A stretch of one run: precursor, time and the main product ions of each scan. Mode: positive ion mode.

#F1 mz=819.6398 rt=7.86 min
184.0735 38
185.0761 3
586.5853 4
604.6003 6
612.6028 6
630.6172 5
636.6207 4
760.5729 8
760.6096 7
760.6384 4
761.5820 100
766.5272 2
766.5508 2
790.1078 14
813.6790 3
813.7092 2
817.0656 2

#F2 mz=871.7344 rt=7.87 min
184.0739 18
795.6720 1
813.6801 100
871.7345 13

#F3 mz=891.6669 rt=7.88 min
184.0732 16
185.0824 1
262.0488 7
612.5809 1
626.5771 15
750.5680 33
809.5784 2
809.6461 100
813.6925 2
813.7072 3
833.5915 5
833.6191 4

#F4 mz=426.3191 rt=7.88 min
86.0964 2
118.9199 2
136.9327 1
162.9472 12
180.9599 3
184.0740 1
222.0196 4
240.0302 4
264.2708 13
285.1887 2
294.1977 1
374.3803 1
391.2980 1
396.7896 3
400.3886 1
404.3138 2
411.3092 1
417.3153 16
426.3197 100

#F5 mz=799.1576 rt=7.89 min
125.0001 2
184.0737 100
185.0768 2
392.2877 2
407.3209 1
411.0475 2
586.5999 2
587.5847 1
605.0565 1
626.5836 9
627.5728 1
627.5912 4
658.5777 1
750.5639 12
751.5685 9
751.5970 5
761.6002 2
762.6035 1
762.6273 1
769.6180 1
784.5762 1
784.6129 2
787.6611 45
788.5763 2
788.6683 38
797.1099 1
799.1643 8

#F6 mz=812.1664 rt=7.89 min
86.0969 2
125.0011 3
166.0627 1
184.0737 100
185.0763 4
264.2743 2
586.6067 1
605.5490 2
626.5866 17
627.5883 8
628.5851 10
631.6086 2
631.6288 2
652.5963 11
653.6027 8
750.5771 27
751.5383 2
751.5763 12
751.6375 2
752.5871 10
753.5921 2
776.5936 25
777.5905 16
777.6207 2
782.6277 2
787.6673 53
788.6693 60
793.6787 7
809.0537 3
809.0986 3
809.5676 2
809.6433 97
809.9973 2
810.5751 2
810.6485 89
812.1592 30

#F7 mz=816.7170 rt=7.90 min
184.0736 100
185.0762 34
186.0779 23
187.0810 3
758.5625 62
798.6772 6

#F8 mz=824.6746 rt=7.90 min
184.0734 66
185.0742 2
630.6153 2
641.5363 3
652.5906 13
765.5286 2
765.5662 3
765.6022 2
766.5770 10
776.5892 30
795.6745 2
813.6816 100
814.6830 4
821.9762 3

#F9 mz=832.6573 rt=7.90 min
184.0727 12
185.0759 1
517.8520 1
612.5987 2
630.6149 3
649.5009 1
691.5870 1
691.6196 1
773.4859 1
773.5070 1
773.6252 2
773.6679 1
774.6295 71
792.5499 2
803.1250 4
832.6570 100

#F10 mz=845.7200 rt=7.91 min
184.0735 19
769.6527 1
787.5790 1
787.6633 100
845.7170 15

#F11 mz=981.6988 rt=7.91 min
184.0738 14
769.6594 1
787.5990 2
787.6667 100
981.6909 22

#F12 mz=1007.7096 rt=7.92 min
184.0734 13
813.6822 100
1007.7078 22

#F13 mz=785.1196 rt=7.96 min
184.0732 27
217.0178 1
252.2682 3
264.2681 42
265.2710 3
282.2777 4
340.3593 1
574.5893 3
586.5909 14
587.5947 3
588.6049 3
591.4922 1
604.6003 51
605.6029 12
622.6091 6
623.6206 2
760.5857 2
766.6520 100
767.6567 31
782.5587 2

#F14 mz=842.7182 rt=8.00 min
184.0733 24
185.0766 3
186.0787 2
604.5938 2
766.6529 4
783.5577 2
783.6007 1
784.5797 100
824.6918 3
835.6627 2
836.6693 1

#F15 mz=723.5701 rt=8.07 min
59.0635 1
129.1029 1
146.9829 1
162.9451 1
313.2770 2
339.2873 1
370.3525 2
417.3130 3
425.2087 1
426.3208 17
439.3281 2
557.3486 2
608.5623 6
706.5937 2
723.5774 100

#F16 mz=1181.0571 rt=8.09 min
184.0756 3
313.2755 27
339.2904 25
551.5034 63
569.5102 8
577.5181 65
586.5411 25
595.5248 17
612.5580 100
612.6321 4
639.5665 1
667.6035 4
791.5919 4
814.7076 2
850.6848 4
883.6176 1
1181.0566 25

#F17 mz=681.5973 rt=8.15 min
59.0626 20
60.0658 3
324.9069 1
339.2892 1
340.2951 1
383.3129 3
426.9941 2
495.2610 4
496.2640 3
496.2813 2
551.2975 1
551.3654 2
552.3251 10
566.5690 3
607.3955 1
608.3954 12
621.0200 1
623.3892 1
663.4603 2
663.6038 2
664.4551 43
664.5676 2
672.9676 1
679.3771 1
681.6030 100

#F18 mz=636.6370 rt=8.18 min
59.0631 20
262.2545 1
264.2726 5
337.2704 6
337.2796 2
339.2775 1
339.2960 2
578.5995 4
601.5059 6
601.5272 2
618.6072 5
618.6335 4
636.6360 100

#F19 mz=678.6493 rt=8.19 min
59.0626 11
81.0711 1
89.0589 1
149.1362 1
184.0662 1
261.2244 1
262.2460 1
263.2319 1
379.2711 1
379.2897 3
381.2995 7
383.2985 1
383.3188 4
407.3218 5
461.3620 4
463.3666 2
517.4252 7
573.4806 3
573.5047 1
579.5927 2
580.5540 1
601.5110 1
602.5845 4
620.5964 4
643.5070 1
643.5500 1
661.4369 1
661.5332 5
676.4551 1
678.6475 100

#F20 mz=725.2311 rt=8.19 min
59.0652 15
195.0350 16
603.0166 3
621.0348 17
643.5419 30
666.4857 11
725.2343 100

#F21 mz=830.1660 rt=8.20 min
146.9808 3
184.0739 65
185.0771 9
186.0764 4
264.2605 5
618.0299 4
625.5223 3
640.5975 13
640.6206 5
641.5912 11
650.6344 3
650.6537 16
652.5981 20
653.5894 6
668.6475 36
764.5967 34
765.5807 12
771.4719 6
772.5919 5
776.5466 7
776.5870 22
777.5693 3
777.5936 18
783.6581 3
801.6420 5
801.6931 9
809.6335 8
811.6506 3
812.6823 6
813.6703 3
823.6609 100
824.6660 91
826.6678 3
827.1518 3
827.6512 5
830.1631 29

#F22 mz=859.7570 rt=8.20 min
184.0736 16
801.6823 100

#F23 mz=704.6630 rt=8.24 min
59.0629 9
184.0733 13
185.0776 3
262.2559 1
264.2599 1
311.2883 1
359.2915 1
409.3314 2
543.4427 1
610.5850 1
628.6122 4
646.6251 2
686.5576 1
687.5442 1
702.4099 1
704.6635 100

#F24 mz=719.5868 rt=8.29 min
59.0631 15
184.0703 4
184.0792 3
185.0710 1
311.2927 2
312.2946 2
321.2171 3
342.3163 4
351.2189 1
369.3576 4
659.4889 3
684.6115 1
684.6297 7
719.5890 100

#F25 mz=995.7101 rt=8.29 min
184.0729 14
801.6795 100
995.7047 25

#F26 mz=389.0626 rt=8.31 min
116.9677 27
134.9789 4
152.9899 2
195.0361 100
329.0052 2
371.0558 18

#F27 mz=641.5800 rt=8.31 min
59.0621 28
111.0957 3
195.0386 21
282.2853 6
283.2852 6
286.2663 3
339.2901 2
340.2892 15
341.2999 19
341.3678 2
342.2915 2
371.0479 35
372.0519 5
389.0675 11
565.0590 10
565.0956 18
596.5814 11
605.6090 16
606.5104 3
606.5464 52
606.5629 17
623.6121 99
641.5746 100

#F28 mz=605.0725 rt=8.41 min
217.0172 100
217.0574 1
235.0296 1
279.1203 2
393.0427 1
409.7230 1
411.0454 86
479.0238 2
524.9733 1
587.0543 4
605.0745 14

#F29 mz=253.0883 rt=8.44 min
59.0630 41
88.9364 2
114.9526 2
116.9682 60
134.9788 6
152.9883 2
195.0361 100
253.0899 11

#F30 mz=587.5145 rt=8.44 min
59.0627 24
59.0734 4
85.1048 1
195.0354 13
552.4740 7
552.4974 12
552.5170 13
552.5377 3
587.5195 100

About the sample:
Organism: Homo sapiens
Study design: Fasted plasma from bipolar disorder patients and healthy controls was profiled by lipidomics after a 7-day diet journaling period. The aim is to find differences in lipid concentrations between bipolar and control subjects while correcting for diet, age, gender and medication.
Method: positive mode QTOF
Clinical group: healthy control
Material: fasted plasma
Data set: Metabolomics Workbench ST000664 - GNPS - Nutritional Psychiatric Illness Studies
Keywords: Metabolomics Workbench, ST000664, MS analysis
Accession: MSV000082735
